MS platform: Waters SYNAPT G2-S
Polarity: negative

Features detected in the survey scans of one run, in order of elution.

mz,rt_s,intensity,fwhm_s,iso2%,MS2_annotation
383.151,372,1.9e4,12,8,
431.190,372,1.0e4,17,-,
223.095,372,8.5e3,17,-,
179.107,372,4.3e3,20,-,
389.180,372,3.7e3,40,-,
361.149,372,2.3e3,17,-,
245.079,372,1.3e3,20,-,
421.200,372,1.1e3,15,-,
357.153,372,1.1e3,20,-,
475.217,372,1.1e3,20,-,
357.099,376,2.5e4,25,-,
425.179,376,1.3e4,12,-,
267.123,376,9.8e3,15,-,
213.113,376,4.1e3,24,-,
246.074,376,4.0e3,28,-,
459.149,376,3.0e3,20,-,
235.094,376,2.4e3,32,-,
155.107,376,1.7e3,28,-,
411.164,376,1.5e3,28,-,
513.267,376,1.5e3,20,-,
381.136,376,1.3e3,25,-,
165.979,380,7.8e4,20,-,
433.206,380,5.3e4,17,-,
327.144,380,4.5e4,17,-,
341.123,380,1.7e4,13,-,
455.188,380,1.2e4,17,-,
467.063,380,8.9e3,13,-,
273.170,380,8.6e3,17,-,
581.258,380,6.8e3,13,-,
395.131,380,6.6e3,17,-,
387.165,380,5.2e3,53,-,
409.110,380,5.1e3,17,-,
525.268,380,4.7e3,25,-,
549.230,380,3.0e3,37,-,
269.175,380,1.6e3,28,-,
523.175,380,1.5e3,37,-,
299.185,380,1.2e3,37,-,
423.164,380,1.1e3,20,-,
352.085,384,1.0e5,17,-,C16H18NO6S-
462.175,384,5.9e4,28,4,
272.128,384,2.4e4,12,-,
481.242,384,1.2e4,17,-,
530.161,384,7.8e3,17,-,
523.252,384,4.8e3,28,-,
479.226,384,3.9e3,17,-,
415.232,384,3.9e3,28,-,
165.092,384,2.8e3,28,-,
469.169,384,2.7e3,17,-,
271.121,384,1.8e3,20,-,
359.170,384,1.3e3,25,-,
427.158,384,1.3e3,28,-,
598.149,384,1.3e3,28,-,
346.168,384,9.8e2,28,-,
286.144,384,9.8e2,28,-,
343.139,389,1.0e5,13,3,C16H23O8-
411.126,389,2.7e4,13,-,C17H24NaO10-
175.024,389,1.9e4,20,-,
113.024,389,1.4e4,20,-,
413.199,389,6.5e3,20,-,
167.107,389,5.4e3,33,-,
193.089,389,3.9e3,25,-,
479.113,389,3.3e3,13,-,
373.148,389,2.2e3,24,-,
259.155,389,2.1e3,20,-,
403.196,389,1.4e3,25,-,
483.057,389,1.3e3,25,-,
295.153,389,1.3e3,45,-,
547.099,389,1.2e3,17,-,
281.138,389,1.1e3,44,-,
533.294,389,1.1e3,60,-,
255.159,389,1.0e3,28,-,
390.184,389,1.0e3,40,-,
377.217,389,9.4e2,57,-,
485.236,389,8.9e2,57,-,
385.167,392,3.6e4,20,-,
329.160,392,2.7e4,17,-,
429.175,392,1.5e4,20,-,
529.264,392,6.4e3,25,-,
451.157,392,3.5e3,20,-,
391.195,392,3.2e3,28,-,
397.147,392,3.2e3,20,-,
225.112,392,3.2e3,25,-,
439.158,392,2.7e3,20,-,
269.139,392,2.3e3,20,-,
463.252,392,1.6e3,32,-,
417.175,392,1.2e3,24,-,
211.134,392,1.2e3,24,-,
299.149,392,1.2e3,21,-,
247.094,392,1.1e3,28,-,
521.236,392,8.8e2,25,-,
477.212,392,8.6e2,37,-,
505.264,397,2.0e4,15,-,
464.301,397,1.5e4,15,-,
415.196,397,1.1e4,32,-,
319.139,397,8.6e3,20,-,
366.101,397,6.3e3,20,-,
643.368,397,5.7e3,15,-,
411.201,397,5.1e3,65,-,
231.050,397,4.7e3,15,-,
483.258,397,4.0e3,15,-,
443.192,397,3.9e3,25,-,
215.129,397,3.1e3,17,-,
413.180,397,3.0e3,33,-,
640.332,397,2.4e3,28,-,
237.111,397,1.3e3,17,-,
401.180,397,9.6e2,33,-,
479.190,397,9.3e2,45,-,
463.233,401,3.1e3,49,-,
409.186,401,1.9e3,20,-,
387.201,401,1.6e3,20,-,
507.220,401,1.5e3,29,-,
411.237,401,1.4e3,15,-,
367.211,401,1.1e3,29,-,
181.123,401,1.1e3,15,-,
297.170,401,9.0e2,52,-,
469.206,401,8.6e2,42,-,
526.247,404,6.0e4,15,-,
548.229,404,1.0e4,29,-,
427.196,404,9.1e3,17,-,
583.311,404,7.2e3,12,-,
462.285,404,5.2e3,20,-,
367.139,404,4.5e3,25,-,
249.111,404,3.6e3,17,-,
383.171,404,2.5e3,12,-,
495.183,404,1.6e3,20,-,
405.212,404,1.0e3,20,-,
481.207,409,2.1e4,17,12,
435.223,409,1.1e4,17,-,
429.212,409,7.1e3,29,-,
227.129,409,7.1e3,12,-,
407.279,409,5.4e3,20,-,
457.205,409,4.2e3,17,-,
441.175,409,3.4e3,12,-,
467.263,409,3.3e3,13,-,
311.168,409,2.2e3,52,-,
532.287,409,2.2e3,42,-,
273.170,409,2.1e3,20,-,
349.202,409,2.0e3,21,-,
169.123,409,1.8e3,29,-,
459.222,409,1.8e3,17,-,
409.222,409,1.8e3,24,-,
515.284,409,1.3e3,65,-,
451.193,409,1.3e3,37,-,
321.170,409,1.0e3,29,-,
333.206,409,9.6e2,32,-,
613.357,412,5.2e4,24,-,
313.165,412,1.2e4,17,-,
567.316,412,8.5e3,12,-,
509.274,412,8.1e3,28,-,
565.300,412,3.9e3,20,-,
271.155,412,3.2e3,17,-,
495.222,412,2.3e3,32,-,
157.014,412,2.1e3,32,-,
511.217,412,1.6e3,25,-,
497.201,412,1.5e3,17,-,
473.241,412,1.4e3,28,-,
499.286,412,1.3e3,17,-,
511.290,417,2.7e4,17,-,
417.212,417,2.1e4,20,-,
461.238,417,1.0e4,17,-,
345.155,417,9.4e3,17,-,
627.373,417,7.2e3,20,-,
513.236,417,6.8e3,17,-,
439.195,417,4.9e3,17,-,
497.274,417,3.7e3,17,-,
232.059,417,2.4e3,25,-,
413.142,417,1.7e3,25,-,
579.276,417,1.5e3,20,-,
281.622,417,1.4e3,20,-,
415.234,417,1.2e3,25,-,
641.352,417,9.9e2,12,-,
443.226,417,8.7e2,32,-,
528.262,421,1.1e5,12,8,C26H42NO8S-
367.157,421,2.5e4,21,-,
550.244,421,1.9e4,12,-,C26H41NNaO8S-
464.300,421,1.2e4,24,-,
469.226,421,8.2e3,17,10,
280.621,421,7.8e3,29,-,
287.611,421,5.7e3,25,-,
251.127,421,4.1e3,17,-,
391.197,421,3.5e3,13,-,
431.228,421,2.2e3,25,-,
279.123,421,1.1e3,21,-,
465.248,426,2.8e5,12,-,
443.154,426,2.9e4,15,-,
413.217,426,2.2e4,15,-,
369.155,426,4.3e3,24,-,
241.144,426,3.6e3,24,-,
193.035,426,2.1e3,15,-,
463.253,426,1.9e3,28,-,
410.199,426,1.2e3,17,-,
455.228,426,1.1e3,25,-,
263.126,426,9.2e2,24,-,
487.253,429,6.0e3,17,-,
238.077,429,3.7e3,32,-,
493.243,429,3.5e3,17,-,
298.143,429,2.2e3,15,-,
183.102,429,2.0e3,15,-,
509.237,429,2.0e3,25,-,
369.173,433,2.7e5,15,-,
